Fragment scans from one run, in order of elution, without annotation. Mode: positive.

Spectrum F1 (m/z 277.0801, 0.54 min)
84.0819 (11) 94.0276 (15) 112.0386 (39)
152.0588 (8) 160.0396 (9) 188.0321 (16)
204.0670 (100) 205.0674 (14) 210.0542 (7)
213.9232 (12) 229.0625 (20) 235.1718 (5)
237.9122 (6) 247.0716 (5) 253.8859 (7)
259.0437 (7) 259.0738 (100) 260.0770 (12)

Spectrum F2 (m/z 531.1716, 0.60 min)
112.0383 (15) 140.0694 (4) 188.0345 (12)
204.0635 (67) 205.0692 (5) 229.0611 (6)
259.0732 (47) 260.0744 (6) 277.0792 (100)
278.0869 (13)

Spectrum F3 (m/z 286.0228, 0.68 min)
84.9606 (9) 155.0015 (13) 158.9983 (4)
173.0123 (30) 175.0304 (12) 182.9983 (4)
186.9919 (20) 201.0069 (30) 205.0053 (12)
219.0179 (44) 226.9891 (7) 237.0277 (14)
240.0200 (4) 244.9967 (67) 258.0310 (4)
263.0073 (100) 264.0151 (9) 268.0165 (9)

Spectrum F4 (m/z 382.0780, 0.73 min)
85.0292 (4) 130.0918 (3) 136.0635 (14)
147.0298 (5) 185.0422 (100) 186.0478 (6)
203.0539 (26) 220.1232 (17) 231.0474 (47)
252.0730 (25) 300.0323 (6) 336.0310 (4)
382.0770 (26)

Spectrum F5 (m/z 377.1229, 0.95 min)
140.0702 (7) 147.0461 (9) 152.0342 (33)
155.0725 (6) 163.0414 (6) 169.0283 (5)
180.0291 (100) 181.0327 (12) 185.0231 (5)
198.0397 (31) 199.0629 (8) 215.0560 (10)
233.0269 (16)

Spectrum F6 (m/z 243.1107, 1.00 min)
84.0814 (7) 88.0402 (6) 102.0921 (10)
113.0601 (6) 154.0517 (9) 159.0786 (7)
166.0509 (10) 168.0678 (12) 185.0236 (7)
191.0593 (7) 193.1406 (15) 202.1102 (7)
203.0263 (8) 205.1053 (7) 208.2072 (7)
220.9080 (12) 243.1145 (100)

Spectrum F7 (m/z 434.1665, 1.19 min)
99.0449 (5) 120.0455 (14) 132.0463 (20)
149.0252 (18) 150.0571 (26) 171.0037 (4)
200.0729 (5) 203.7876 (4) 218.0652 (4)
218.0846 (23) 220.9365 (4) 254.1056 (18)
272.0864 (8) 272.1125 (100) 273.1205 (9)
310.8296 (4) 394.7068 (4)

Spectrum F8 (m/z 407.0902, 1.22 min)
84.0838 (6) 104.1099 (5) 150.0204 (31)
167.0235 (13) 182.0450 (96) 210.0398 (100)
211.0460 (10) 218.9985 (7) 228.0530 (26)
237.0074 (64) 255.0209 (27) 349.8595 (7)
407.0946 (87)

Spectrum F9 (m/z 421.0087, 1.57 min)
163.0390 (23) 205.9694 (13) 223.9800 (12)
251.9713 (50) 252.9781 (8) 265.9550 (10)
269.9819 (100) 270.9845 (14) 287.9971 (12)
311.9912 (21) 317.9819 (28) 335.9927 (38)
337.0023 (10) 343.9664 (4) 354.0027 (25)
361.9722 (37) 362.9807 (4) 379.9833 (19)

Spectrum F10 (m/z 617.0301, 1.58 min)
131.0017 (16) 132.9825 (12) 149.0125 (13)
150.9915 (33) 158.9966 (23) 163.0391 (100)
177.0069 (26) 190.9868 (12) 208.9969 (15)
218.9997 (11) 220.9971 (22) 237.0072 (72)
255.0171 (26) 264.9867 (45) 282.9968 (21)
436.9879 (17) 454.9982 (80) 456.0029 (12)

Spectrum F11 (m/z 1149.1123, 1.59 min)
135.0442 (7) 145.0304 (10) 150.9919 (7)
158.9968 (7) 163.0391 (100) 164.0428 (11)
177.0094 (6) 218.9972 (8) 237.0072 (60)
238.0142 (7) 255.0176 (20) 264.9870 (11)
273.0279 (11) 283.0009 (6) 409.0082 (11)
427.0258 (5) 436.9880 (15) 454.9984 (39)

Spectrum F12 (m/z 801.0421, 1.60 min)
135.0455 (4) 138.9700 (4) 163.0414 (100)
172.2123 (3) 268.9626 (21) 277.0042 (15)
286.9682 (41) 315.0203 (15) 333.0301 (4)
458.9776 (14) 589.6180 (3) 753.8507 (4)
756.3312 (4)

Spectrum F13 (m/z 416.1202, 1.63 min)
85.0293 (3) 127.0400 (4) 132.9875 (16)
135.0457 (11) 140.0721 (4) 145.0299 (9)
146.0336 (3) 163.0391 (100) 164.0423 (30)
217.0993 (4) 328.0700 (5)

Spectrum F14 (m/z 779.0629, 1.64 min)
131.0033 (9) 135.0440 (8) 145.0286 (8)
158.9964 (11) 163.0391 (100) 164.0425 (11)
177.0072 (12) 218.9970 (17) 220.9974 (8)
237.0071 (88) 238.0102 (9) 255.0175 (32)
264.9869 (17) 273.0280 (15) 277.0013 (8)
409.0081 (14) 436.9869 (13) 454.9985 (39)

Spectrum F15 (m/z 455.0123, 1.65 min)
135.0450 (4) 163.0390 (58) 211.0301 (4)
218.9964 (15) 237.0071 (86) 238.0137 (11)
255.0175 (100) 256.0245 (9) 273.0280 (68)
274.0352 (9) 275.0270 (3) 321.0275 (17)
339.0453 (9)

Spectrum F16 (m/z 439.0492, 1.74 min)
140.9875 (18) 147.0441 (92) 158.9967 (62)
163.0408 (21) 177.0072 (59) 221.0123 (74)
231.0173 (32) 234.9908 (30) 237.0107 (18)
239.0226 (100) 244.9937 (27) 255.0180 (77)
257.0328 (42) 273.0276 (51) 279.0174 (69)
287.0222 (62) 331.0180 (18) 411.0594 (29)

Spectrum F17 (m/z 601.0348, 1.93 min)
112.9909 (9) 119.0492 (10) 131.0016 (15)
147.0441 (100) 148.0473 (11) 149.0122 (12)
150.9915 (20) 158.9966 (16) 177.0070 (19)
220.9993 (8) 239.0234 (20) 257.0332 (13)
264.9862 (27) 282.9966 (13) 297.0280 (6)
436.9864 (12) 454.9978 (39) 456.0003 (6)

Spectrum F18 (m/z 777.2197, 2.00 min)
110.0600 (5) 123.0439 (5) 137.0471 (5)
138.0551 (4) 153.0544 (5) 166.0499 (88)
167.0533 (8) 181.0369 (12) 194.0447 (100)
195.0483 (11) 196.0604 (58) 197.0637 (6)
212.0553 (37) 213.0587 (4) 224.0554 (93)
225.0592 (12) 242.0658 (21)

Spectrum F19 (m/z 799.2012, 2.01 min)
185.0420 (84) 186.0456 (6) 191.0552 (13)
203.0525 (19) 209.9850 (4) 231.0475 (49)
232.0511 (4) 246.0370 (3) 396.0899 (14)
409.0969 (3) 426.1006 (100) 427.1037 (20)

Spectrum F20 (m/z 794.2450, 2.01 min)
85.0285 (3) 137.0471 (3) 153.0544 (4)
166.0499 (18) 181.0368 (10) 194.0448 (18)
196.0604 (62) 197.0639 (6) 212.0553 (12)
224.0554 (100) 225.0591 (13) 242.0658 (50)
243.0690 (6)

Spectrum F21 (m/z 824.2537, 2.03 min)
153.0544 (4) 181.0370 (10) 196.0604 (59)
197.0639 (7) 224.0555 (100) 225.0593 (14)
242.0659 (55) 243.0691 (6)

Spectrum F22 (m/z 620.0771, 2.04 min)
98.9754 (18) 116.9860 (13) 158.9964 (16)
173.0122 (17) 177.0069 (14) 185.0421 (100)
203.0527 (18) 205.0020 (16) 219.0176 (43)
231.0474 (61) 237.0280 (43) 240.0183 (14)
254.0332 (24) 270.0278 (13) 272.0439 (15)
294.0279 (30) 312.0384 (22) 396.0898 (72)

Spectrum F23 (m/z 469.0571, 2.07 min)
138.0570 (20) 145.0304 (18) 157.0495 (26)
158.9740 (47) 166.0501 (52) 171.0654 (100)
177.0571 (55) 216.9802 (33) 234.9901 (98)
239.9960 (28) 249.9799 (35) 255.9943 (20)
269.0335 (39) 279.9940 (20) 283.9898 (22)
287.0432 (37) 291.9948 (64) 309.9993 (26)

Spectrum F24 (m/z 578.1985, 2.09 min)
130.0667 (4) 138.0562 (4) 140.0706 (6)
145.0779 (3) 150.0568 (4) 157.0762 (25)
166.0519 (4) 177.0543 (8) 203.0549 (4)
203.0815 (100) 204.0849 (11) 214.0715 (7)
325.1180 (13) 342.1448 (26) 343.1481 (6)

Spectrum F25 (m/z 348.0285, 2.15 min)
151.9794 (18) 181.9899 (40) 209.9849 (100)
210.9877 (11) 212.0011 (17) 212.9852 (12)
221.9850 (18) 225.9798 (10) 230.9950 (8)
237.9795 (25) 239.9960 (43) 243.9784 (9)
255.9901 (46) 265.9742 (38) 283.9847 (10)
285.9857 (8) 307.0003 (24) 325.0114 (12)

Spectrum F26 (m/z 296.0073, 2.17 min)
84.9599 (100) 102.9704 (18) 120.9807 (7)
198.0349 (3) 200.0299 (19) 201.0369 (4)
232.9281 (10) 240.0190 (5) 241.0013 (4)
246.0353 (5) 250.9380 (5) 254.0230 (4)
256.0196 (48) 274.0299 (12) 277.9969 (10)
296.0073 (23)

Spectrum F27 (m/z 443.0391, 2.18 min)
84.9598 (100) 86.0974 (12) 102.9702 (22)
120.9825 (8) 152.0589 (7) 166.0522 (13)
194.0155 (9) 209.0026 (10) 212.0236 (12)
224.0232 (25) 238.0063 (7) 240.0184 (26)
242.0340 (18) 250.0025 (13) 258.0279 (21)
268.0123 (16) 277.9970 (33) 296.0069 (45)

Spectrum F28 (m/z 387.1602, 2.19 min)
84.9604 (7) 85.0291 (5) 89.0606 (10)
119.0507 (10) 120.0455 (12) 121.0488 (5)
121.0662 (10) 138.0567 (10) 147.0442 (100)
148.0475 (37) 163.0393 (61) 166.0518 (5)
180.0681 (10) 183.0646 (8) 208.0604 (31)
225.1122 (5) 255.1237 (5) 387.1611 (91)

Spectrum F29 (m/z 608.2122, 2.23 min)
157.0784 (27) 170.0827 (9) 177.0547 (28)
203.0816 (100) 204.0877 (8) 278.8420 (4)
279.8657 (4) 355.1319 (7) 362.8165 (5)
372.1623 (9) 399.0512 (9) 429.0627 (17)
493.4693 (5)

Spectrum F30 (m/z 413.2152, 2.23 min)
110.0728 (5) 140.0701 (2) 147.0459 (5)
158.9682 (1) 163.0414 (1) 190.9955 (2)
301.1459 (2) 302.1446 (1) 320.2029 (1)
368.2240 (5) 394.9877 (1) 413.2157 (100)

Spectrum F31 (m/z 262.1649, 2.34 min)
84.9598 (100) 85.0291 (3) 90.9771 (4)
102.9704 (21) 120.9823 (11) 152.0581 (5)
166.0514 (3) 178.0526 (3) 186.1507 (5)

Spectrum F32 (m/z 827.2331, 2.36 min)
95.0104 (14) 96.0182 (16) 97.0261 (15)
113.0209 (18) 125.0209 (14) 128.0445 (14)
141.0522 (14) 157.0473 (18) 169.0472 (28)
185.0420 (38) 186.0498 (14) 230.0425 (14)
231.0475 (30) 246.0372 (29) 379.0875 (40)
409.0981 (100) 410.1028 (31) 440.1164 (26)

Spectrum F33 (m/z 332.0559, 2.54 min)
84.9598 (100) 102.9703 (16) 120.9808 (5)
121.0649 (5) 240.0180 (9) 250.0017 (6)
258.0284 (6) 268.0126 (85) 269.0161 (10)
286.0229 (39) 287.0262 (4)

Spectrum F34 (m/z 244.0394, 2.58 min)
179.9969 (22) 197.0147 (5) 198.0073 (100)
199.0113 (8) 216.0183 (15) 221.0266 (5)

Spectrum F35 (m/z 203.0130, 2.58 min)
84.9599 (6) 118.0245 (5) 127.0285 (17)
139.9821 (9) 141.0258 (50) 150.0312 (100)
159.0388 (7) 162.0080 (5) 198.0071 (5)

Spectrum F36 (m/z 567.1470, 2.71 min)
110.0601 (12) 122.0601 (5) 127.0390 (4)
138.0550 (38) 166.0500 (100) 167.0533 (9)
194.0448 (27)

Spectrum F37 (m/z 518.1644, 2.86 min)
119.0504 (4) 147.0462 (13) 163.0405 (7)
167.9894 (3) 175.0393 (38) 207.0654 (100)
208.0708 (12) 223.0511 (5) 326.3549 (3)
351.1126 (6) 429.2832 (3)

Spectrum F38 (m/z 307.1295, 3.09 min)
84.9603 (4) 95.0863 (3) 115.0753 (20)
121.0659 (4) 138.0563 (11) 150.0560 (3)
163.0405 (3) 166.0500 (92) 167.0554 (10)
193.0640 (3) 277.1927 (7) 307.1276 (100)

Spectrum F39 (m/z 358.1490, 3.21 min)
93.0703 (4) 106.0662 (4) 133.1029 (3)
155.0332 (5) 176.0726 (4) 184.0751 (3)
184.1355 (5) 202.1459 (5) 206.9319 (9)
211.0607 (15) 224.9429 (11) 255.0836 (43)
256.0895 (4) 311.1459 (100) 312.1481 (19)
313.1275 (7) 340.2544 (3) 358.1475 (26)

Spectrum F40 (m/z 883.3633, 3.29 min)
250.8808 (5) 297.6806 (6) 315.1010 (11)
325.1222 (8) 347.1284 (5) 368.1069 (29)
369.1082 (100) 370.1207 (22) 387.1265 (26)
400.1316 (9) 401.1399 (26) 460.1562 (9)
492.1820 (6) 534.1945 (6) 566.2254 (32)
567.2291 (19) 728.2826 (27) 755.5800 (6)

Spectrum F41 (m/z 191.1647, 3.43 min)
105.0701 (34) 105.9629 (54) 107.9598 (45)
109.0658 (6) 109.1023 (6) 116.9661 (43)
128.0193 (86) 133.0647 (77) 135.0818 (8)
139.9822 (69) 146.0318 (14) 149.9549 (16)
165.0636 (57) 167.9772 (100) 168.0262 (5)
168.9780 (9) 169.9625 (17) 169.9758 (6)

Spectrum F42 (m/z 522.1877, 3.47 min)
279.0769 (4) 293.0962 (5) 295.1073 (10)
339.0969 (10) 367.0935 (13) 368.1041 (7)
369.1093 (9) 399.0685 (4) 399.1187 (100)
400.1218 (27)

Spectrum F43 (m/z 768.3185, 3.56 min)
81.0705 (8) 121.1022 (6) 145.0623 (6)
152.0605 (5) 195.0029 (100) 338.1805 (8)
509.2794 (25) 527.2842 (6) 621.2698 (7)
638.3193 (14) 639.3345 (6)

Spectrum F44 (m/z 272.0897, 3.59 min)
84.9607 (22) 95.0864 (3) 107.0866 (3)
109.0662 (3) 123.0816 (3) 147.0469 (3)
158.9290 (3) 176.9404 (6) 192.9138 (13)
204.9362 (14) 210.9248 (6) 212.9250 (3)
222.9457 (4) 232.9282 (51) 248.9028 (7)
250.9428 (36) 266.9144 (4) 272.0893 (100)

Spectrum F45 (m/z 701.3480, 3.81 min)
95.0864 (5) 107.0867 (10) 133.1026 (11)
138.0560 (8) 150.0570 (11) 154.0499 (30)
163.1132 (5) 166.0500 (100) 167.0545 (6)
178.0499 (70) 179.0549 (5) 194.0448 (52)
195.0522 (19) 212.0572 (7) 275.2012 (21)
358.1725 (10) 388.1812 (6) 447.3527 (5)

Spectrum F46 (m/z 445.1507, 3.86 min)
81.0705 (4) 119.0870 (25) 121.0659 (3)
140.0697 (8) 145.0304 (34) 146.0333 (3)
152.0588 (26) 177.0547 (100) 178.0602 (10)
232.9306 (3) 242.1783 (3) 251.0951 (8)
288.1850 (3)

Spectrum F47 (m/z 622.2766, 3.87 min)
167.0442 (3) 191.0442 (3) 221.0576 (8)
251.0672 (4) 278.0750 (14) 296.0882 (3)
349.1804 (21) 350.1900 (7) 374.2173 (3)
475.2308 (6) 476.2326 (3) 493.2341 (86)
494.2378 (25) 495.2431 (8) 577.2686 (7)
604.2773 (11) 605.2674 (6) 622.2766 (100)

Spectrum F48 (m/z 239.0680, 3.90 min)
84.0821 (7) 84.9604 (12) 89.0602 (7)
93.0705 (6) 95.0864 (8) 103.0764 (10)
105.0342 (12) 107.0865 (10) 109.1022 (7)
121.1021 (12) 123.1178 (8) 135.1186 (7)
163.0775 (22) 174.9930 (9) 195.1256 (8)
198.1869 (10) 218.0110 (6) 239.0715 (100)

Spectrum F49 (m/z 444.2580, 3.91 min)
136.0621 (8) 152.0568 (100) 153.0424 (3)
153.0617 (6) 177.0574 (4) 210.1523 (4)
228.1634 (3) 242.1754 (6) 288.1797 (8)
426.2499 (39) 427.2537 (13) 444.2601 (16)

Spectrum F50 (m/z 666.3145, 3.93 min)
81.0709 (9) 95.0501 (7) 110.0610 (4)
123.0450 (4) 133.1025 (8) 138.0561 (4)
149.0983 (7) 150.0569 (11) 154.0497 (36)
166.0500 (100) 167.0556 (9) 178.0499 (54)
194.0478 (13) 195.0525 (16) 196.0611 (4)
275.2030 (7) 348.1851 (3) 358.1711 (4)

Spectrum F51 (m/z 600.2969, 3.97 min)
81.0709 (15) 90.9775 (3) 93.0713 (3)
95.0861 (4) 107.0861 (5) 231.0468 (7)
256.7471 (4) 282.1559 (14) 350.2201 (8)
368.2294 (6) 373.2386 (5) 384.1756 (11)
453.2423 (100) 454.2462 (35) 455.2569 (6)
561.8239 (3)

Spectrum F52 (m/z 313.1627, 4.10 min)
81.0707 (5) 84.9607 (11) 148.0884 (3)
174.9023 (4) 192.9105 (17) 194.1570 (5)
204.9344 (5) 209.1147 (100) 210.1183 (16)
210.9221 (4) 220.9096 (13) 232.9322 (9)
236.1685 (11) 238.9198 (4) 248.9047 (24)
250.9419 (9) 266.9106 (17) 267.9310 (5)

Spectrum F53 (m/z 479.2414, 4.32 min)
79.0550 (4) 81.0709 (11) 93.0706 (4)
95.0865 (3) 97.1022 (8) 99.0818 (12)
105.0709 (3) 107.0869 (7) 109.1020 (6)
113.0001 (13) 125.0981 (8) 133.1022 (5)
189.1146 (3) 275.2053 (9) 293.2108 (100)
294.2138 (24) 367.2486 (34) 368.2584 (10)

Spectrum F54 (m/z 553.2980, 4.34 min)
90.9775 (6) 159.7987 (4) 184.0735 (41)
220.9380 (4) 288.9267 (6) 553.2981 (100)

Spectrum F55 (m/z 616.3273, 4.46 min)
81.0705 (4) 95.0861 (4) 116.0174 (4)
117.0918 (5) 162.0236 (4) 170.1024 (17)
231.0471 (14) 272.1230 (15) 273.1288 (4)
277.2197 (7) 308.2105 (4) 334.2216 (4)
366.2514 (11) 370.8828 (4) 469.2730 (100)
470.2772 (33) 471.2745 (6) 541.3013 (6)

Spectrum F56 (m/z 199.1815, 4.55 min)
88.9694 (15) 90.9484 (9) 100.0757 (40)
107.9517 (10) 125.0039 (15) 125.9628 (12)
128.9509 (100) 131.9743 (24) 135.9471 (35)
141.0755 (9) 146.9613 (70) 149.9870 (13)
153.9582 (20) 158.9615 (34) 176.9746 (15)
177.9588 (6) 177.9815 (10) 199.1805 (50)

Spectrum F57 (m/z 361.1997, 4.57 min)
90.9767 (36) 113.0016 (4) 149.0259 (16)
158.9664 (19) 169.0282 (9) 238.0748 (4)
359.1193 (4) 361.1988 (100)

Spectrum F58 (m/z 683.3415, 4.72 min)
81.0710 (8) 95.0867 (5) 109.1024 (7)
121.1027 (6) 123.0452 (4) 138.0567 (6)
139.1127 (4) 147.1189 (7) 150.0568 (7)
166.0500 (100) 167.0538 (10) 178.0500 (51)
179.0560 (5) 194.0479 (11) 195.0527 (33)
275.2001 (14) 293.2165 (5) 357.1096 (5)

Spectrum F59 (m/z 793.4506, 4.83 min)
379.2465 (14) 380.2482 (3) 437.1936 (100)
438.1968 (30) 439.2083 (3)

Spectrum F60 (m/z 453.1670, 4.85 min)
81.0706 (1) 91.0553 (1) 95.0865 (1)
105.0707 (1) 211.1917 (1) 388.3299 (1)
413.2750 (3) 453.1672 (100)

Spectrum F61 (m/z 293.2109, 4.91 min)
81.0701 (58) 90.9769 (35) 93.0709 (45)
95.0494 (37) 95.0856 (60) 105.0698 (29)
107.0857 (48) 109.1013 (90) 119.0855 (43)
121.1014 (34) 131.0857 (27) 133.1012 (30)
137.0966 (30) 151.1139 (27) 275.2000 (100)
276.2085 (26) 277.2160 (27) 293.2152 (74)

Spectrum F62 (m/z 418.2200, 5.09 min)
112.0006 (15) 119.0869 (4) 260.1388 (9)
277.2200 (5) 315.1987 (4) 329.2086 (100)
330.2120 (27) 347.1367 (4) 351.2597 (4)

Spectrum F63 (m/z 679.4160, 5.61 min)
81.0708 (4) 86.0965 (8) 93.0708 (3)
95.0494 (4) 95.0856 (4) 121.1027 (3)
125.0012 (3) 184.0735 (100) 679.4186 (56)

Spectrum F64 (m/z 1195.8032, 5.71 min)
484.2354 (16) 485.2324 (40) 486.2485 (21)
533.2629 (20) 557.2640 (19) 593.2899 (18)
616.2654 (28) 617.2758 (100) 618.2816 (46)
661.3142 (13) 741.4169 (20) 801.4254 (37)
802.4415 (19) 818.4294 (39) 819.4350 (26)
917.5198 (20) 918.5132 (15) 1195.7946 (36)

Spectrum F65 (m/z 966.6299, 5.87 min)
203.1067 (12) 219.1748 (4) 259.1691 (100)
260.1725 (19)

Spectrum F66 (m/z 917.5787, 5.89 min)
479.2441 (7) 480.2485 (4) 493.2599 (4)
537.2494 (6) 551.2654 (100) 552.2702 (61)
553.2743 (13) 579.2622 (4) 607.2554 (4)
621.2722 (4) 639.2820 (22) 640.2856 (10)
830.5712 (4) 917.5805 (9)

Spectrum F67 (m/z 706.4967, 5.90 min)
327.0778 (11) 383.1409 (26) 384.1442 (6)
439.2035 (51) 440.2069 (12) 495.2662 (100)
496.2692 (28) 497.2725 (3) 551.3286 (53)
552.3317 (16) 607.3915 (53) 608.3949 (18)
609.3984 (3) 663.4540 (36) 664.4576 (14)

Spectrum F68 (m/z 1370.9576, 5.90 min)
327.0771 (5) 383.1407 (17) 384.1440 (6)
439.2034 (42) 440.2072 (15) 495.2661 (100)
496.2693 (46) 497.2724 (9) 551.3287 (50)
552.3318 (29) 553.3363 (5) 607.3914 (43)
608.3948 (28) 609.3981 (7) 663.4540 (53)
664.4576 (40) 665.4597 (10) 708.5119 (6)

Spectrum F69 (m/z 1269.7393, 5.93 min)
461.2324 (3) 547.2708 (20) 548.2733 (8)
607.2922 (100) 608.2954 (39) 609.2988 (5)

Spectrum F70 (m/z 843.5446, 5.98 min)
262.2528 (12) 280.2633 (9) 463.2227 (23)
464.2141 (9) 490.2366 (16) 491.2209 (15)
492.2240 (15) 501.2380 (8) 503.2444 (21)
504.2556 (7) 537.2473 (20) 538.2577 (8)
564.2374 (65) 565.2440 (100) 566.2484 (38)
567.2681 (6) 664.6251 (23) 843.5425 (23)

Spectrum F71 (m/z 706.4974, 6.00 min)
327.0780 (13) 383.1410 (32) 384.1453 (5)
439.2035 (58) 440.2071 (11) 495.2662 (100)
496.2693 (20) 551.3287 (66) 552.3323 (15)
607.3916 (80) 608.3948 (21) 609.4005 (4)
663.4544 (60) 664.4578 (14) 665.4606 (3)

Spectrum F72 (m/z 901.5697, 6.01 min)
219.1747 (32) 220.1785 (19) 529.2229 (18)
531.2409 (42) 545.2183 (63) 546.2237 (26)
563.2700 (44) 564.2710 (27) 573.2126 (21)
575.2679 (30) 591.2621 (81) 592.2665 (30)
605.2396 (100) 606.2430 (43) 623.2645 (56)
624.2821 (27) 625.2661 (19) 901.5806 (25)

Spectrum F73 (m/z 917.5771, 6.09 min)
479.2443 (7) 503.2457 (13) 519.2388 (5)
537.2487 (6) 547.2338 (7) 551.2656 (100)
552.2703 (60) 553.2756 (13) 561.2489 (5)
565.2443 (9) 579.2599 (13) 580.2648 (7)
607.2581 (8) 621.2723 (21) 622.2759 (9)
639.2820 (41) 640.2857 (17) 917.5782 (15)

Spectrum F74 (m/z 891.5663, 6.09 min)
423.2183 (84) 424.2229 (32) 483.2433 (13)
495.2399 (21) 496.2463 (16) 509.2302 (14)
527.2648 (15) 539.2413 (56) 569.2768 (24)
570.2629 (29) 571.2551 (73) 572.2578 (26)
612.2585 (77) 613.2644 (100) 614.2691 (32)
847.5703 (10) 849.5565 (16) 891.5620 (19)

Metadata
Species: Zea mays
Mass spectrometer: Q-Exactive
Preparation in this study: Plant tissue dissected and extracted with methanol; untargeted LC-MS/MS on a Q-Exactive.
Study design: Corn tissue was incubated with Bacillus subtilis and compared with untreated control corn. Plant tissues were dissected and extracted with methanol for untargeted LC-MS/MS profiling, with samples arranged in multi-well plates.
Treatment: untreated control
Material: corn plant tissue
Extract: methanol
Title: Corn-Bacillus Interaction V
Accession: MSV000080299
